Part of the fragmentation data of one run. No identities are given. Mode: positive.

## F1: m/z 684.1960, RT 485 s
M/Z = 684.2025 429.0896 341.0190 355.0708 221.0850 281.0515 400.9863 207.0329 267.0008 359.0280 295.1024 147.0661 489.0551
Int. = 100 27 17 11 5 3 2 2 2 2 1 1 1

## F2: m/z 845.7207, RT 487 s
M/Z = 787.6658 184.0729 845.7110
Int. = 100 25 19

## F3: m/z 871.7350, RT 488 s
M/Z = 813.6815 184.0737 871.7364
Int. = 100 19 14

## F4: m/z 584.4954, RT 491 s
M/Z = 369.3520 584.5040 567.4747 243.2143 299.1426 298.1258 245.2318 147.1198 300.1382 149.1280 161.1337
Int. = 100 25 12 6 6 5 5 5 4 3 3

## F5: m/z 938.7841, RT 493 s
M/Z = 391.2831 548.5019 475.4156 419.3510 938.7791 149.0231 279.1618 531.4778 851.6694 167.0345 408.3113 261.1488
Int. = 100 61 33 21 17 14 8 7 5 5 5 4

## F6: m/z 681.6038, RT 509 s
M/Z = 369.3474 681.6121 664.4527 59.0634 370.3515 608.3959 295.2235 663.5829 664.5622 296.2282 496.2689 664.5403 383.3210 147.1184 520.4401 552.3348 664.5927 563.4600 381.2994 663.5391 215.1902 203.1811 287.2763 123.1119 605.6097 151.1212 552.3126 244.2224
Int. = 100 95 85 60 42 39 30 29 20 15 15 13 12 12 12 9 9 8 7 7 5 5 5 4 4 4 4 4

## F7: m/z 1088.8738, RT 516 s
M/Z = 369.3511 698.6081 663.5641 698.5663 295.2262 645.5620 277.2219 367.3313 1088.8663
Int. = 100 76 29 11 11 7 5 5 3

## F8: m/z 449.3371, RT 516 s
M/Z = 59.0623 449.3401 428.3305 419.3224 59.0829
Int. = 100 89 25 18 3

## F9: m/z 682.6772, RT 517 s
M/Z = 682.6769 369.3559 59.0621 370.3582 665.4654 264.2696 371.3745 553.3445 383.2983 370.3431 262.2562 385.3350 371.3541 252.2601 161.1258 135.1154
Int. = 100 22 15 11 10 7 6 6 5 5 4 4 4 2 2 1

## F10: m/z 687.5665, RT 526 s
M/Z = 687.5748 369.3511 319.2423 301.2165 669.5450 147.1225 669.5701 319.2170 215.1794 161.1379 175.1470 243.2056 135.1161 670.5687 367.3251 203.1786 257.2284
Int. = 100 30 12 4 3 2 2 2 2 2 1 1 1 1 1 1 1

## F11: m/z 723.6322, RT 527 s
M/Z = 370.3563 369.3524 688.5749 706.5814 161.1328 319.2275 301.2177 670.5672 320.2316 147.1180
Int. = 100 74 11 4 4 4 4 4 3 3

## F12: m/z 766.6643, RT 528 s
M/Z = 766.6597 88.1130 184.0726 369.3494 651.5490 59.0624 764.1836 581.5332 727.5504 684.6210 467.3553 582.4330 359.2210 625.4947 706.5165
Int. = 100 16 3 3 2 1 1 1 1 1 1 1 1 1 1

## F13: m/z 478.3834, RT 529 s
M/Z = 427.8305 88.1126 478.3869 418.8224 427.3276 460.1833 450.1974 297.1210 162.9462 436.8349 240.0316
Int. = 100 78 32 20 17 10 7 6 6 3 3

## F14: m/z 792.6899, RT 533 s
M/Z = 792.6820 88.1131 184.0740 732.6365 143.1175 774.7804 672.6312 607.5612 369.3572 734.5877 59.0623 493.3653 370.3512 111.0899
Int. = 100 15 9 6 3 2 1 1 1 1 1 1 1 1

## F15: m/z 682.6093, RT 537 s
M/Z = 385.3477 682.6024 367.3362 672.6210 283.2461 370.3570 665.4581 383.3182 369.3512 521.4559 493.4276 665.5812 465.3933 255.2071 664.6373 243.2128 664.6643 439.3860 217.1924 383.3308 386.3540 147.1163 149.1311 189.1650 257.2229
Int. = 100 72 46 11 8 7 7 7 6 6 5 5 5 5 5 5 5 4 4 4 4 3 3 3 3

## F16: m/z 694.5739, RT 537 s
M/Z = 579.5352 677.5472 397.3113 369.3566 659.5947 379.3005 367.3312 659.5355 309.2089 369.3083 407.2578
Int. = 100 61 21 12 11 7 4 4 3 3 3

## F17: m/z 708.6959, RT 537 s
M/Z = 708.6974 59.0626 491.4064 519.4460 411.3458 632.6362 547.4700 521.4511 632.6121 369.3416 409.3356 385.3510 467.3970 264.2680 650.6584 463.3820
Int. = 100 13 4 3 3 3 1 1 1 1 1 1 1 1 1 1

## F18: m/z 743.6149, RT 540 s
M/Z = 628.5355 59.0623 726.5171 702.5551 741.1821 341.3067 369.3510 708.5223 702.5292 684.4877 184.0717 647.4214 726.5635 685.5737 342.3174 726.6641 647.4494 371.3419 421.2680 88.1126 288.2421 370.3473 741.2479 726.3237 726.4478 683.5417
Int. = 100 17 17 14 13 12 12 12 12 10 9 7 7 7 6 5 4 4 4 4 3 3 3 3 3 3

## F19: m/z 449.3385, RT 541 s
M/Z = 59.0621 449.3438 419.3262 59.0827 432.3647 428.3506
Int. = 100 61 18 8 3 3

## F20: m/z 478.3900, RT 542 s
M/Z = 88.1130 478.3908 427.8294 418.8216 427.3261 450.2045 460.1894
Int. = 100 38 35 10 7 4 4

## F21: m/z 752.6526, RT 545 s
M/Z = 752.6534 653.6504 369.3531 88.1135 102.1290 611.5248 467.2605 647.6685 735.6178 646.6368 369.3397 647.6265 89.1173 74.0963 371.3451 370.3646 632.5867 632.6350 264.2737 389.2991 665.6785 370.3371 647.6524 646.6123 614.6180 361.2707 349.2807 670.6163
Int. = 100 9 7 7 7 6 5 5 5 3 3 3 3 3 3 3 2 2 2 2 2 2 2 2 2 1 1 1

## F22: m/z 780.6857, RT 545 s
M/Z = 780.6840 102.1281 745.6367 763.5984 639.5598 763.6436 475.3176 389.3112 745.6002 184.0734 221.0408 493.3457 474.3259 462.2954 239.0531 222.0488 597.4666
Int. = 100 18 4 2 2 2 2 2 1 1 1 1 1 1 1 1 1

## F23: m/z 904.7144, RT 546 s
M/Z = 631.4911 605.4774 577.5181 869.7196 887.7287 184.0736 293.2113 613.4820 773.6261 587.4659 551.5010 275.2009 817.7053 517.3907 349.2392
Int. = 100 85 68 62 44 28 17 17 13 12 10 9 5 4 3

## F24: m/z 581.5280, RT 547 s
M/Z = 431.3853 283.1082 165.0906 430.3787 581.5334 241.0959 295.1093 253.0978 429.3755 297.1195 151.1498 225.1020 537.2346 564.5859 205.1175 137.0932 164.0813 225.0648 213.1081
Int. = 100 73 57 55 31 21 14 9 7 6 6 6 5 4 4 4 4 3 3

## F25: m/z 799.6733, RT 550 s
M/Z = 799.6617 184.0738 781.7178 391.2815 392.2875 149.0236 262.2516 279.1574 501.4798 167.0341 500.4895 150.0298 280.1691 263.2549 782.5786 739.5474 88.1115 768.6409
Int. = 100 24 21 16 12 6 4 3 3 3 3 2 1 1 1 1 1 1

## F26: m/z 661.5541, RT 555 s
M/Z = 369.3523 661.5538 293.2109 367.3355 275.2009 626.6083 147.1169 161.1336
Int. = 100 28 23 6 5 4 3 3

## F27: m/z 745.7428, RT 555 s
M/Z = 88.1130 745.7499 59.0627 184.0742 687.5627 88.0772 370.3570 630.5441
Int. = 100 94 16 8 5 4 4 3

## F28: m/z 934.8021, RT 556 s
M/Z = 934.7957 899.7609 605.5481 615.4926 617.5137 917.7290 881.7491 533.4205 633.4995 535.4352 493.3903 495.4059 635.5194 775.6432 632.4966 917.6957 277.2173 634.5129 607.5587 599.4985 643.5240 491.3755 661.5081 631.4864 577.5138 816.7114 597.4880 293.2081
Int. = 100 21 20 17 11 7 6 5 5 4 4 4 4 4 4 4 3 3 2 2 2 2 1 1 1 1 1 1

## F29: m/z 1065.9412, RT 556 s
M/Z = 391.2838 640.6249 1065.9486 675.6656 149.0229 279.1583 408.3071 360.3480 167.0346 261.1449
Int. = 100 73 29 25 15 7 6 5 4 4

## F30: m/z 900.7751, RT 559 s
M/Z = 883.7343 900.7626 589.5153 841.6033 813.6863 601.4857 613.4844 615.4944 603.4941 865.7239 277.2166 184.0747 577.5156 717.6141 563.5106 599.4649 603.5286 882.7796 840.6675
Int. = 100 61 36 25 21 20 15 13 13 12 11 6 6 5 4 3 3 3 3

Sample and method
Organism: Homo sapiens
Study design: Lipidomics of retinal exudates in Coats disease, comparing subretinal fluid and cyst/blood-derived material with plasma from patients and a control. Pooled plasma, lipid standards and experiment pools serve as quality and reference samples.
Clinical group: Coats disease
Study: Metabolomics Workbench ST000669 - GNPS - Characterization of Retinal Exudates in Coats Disease - lipid profile
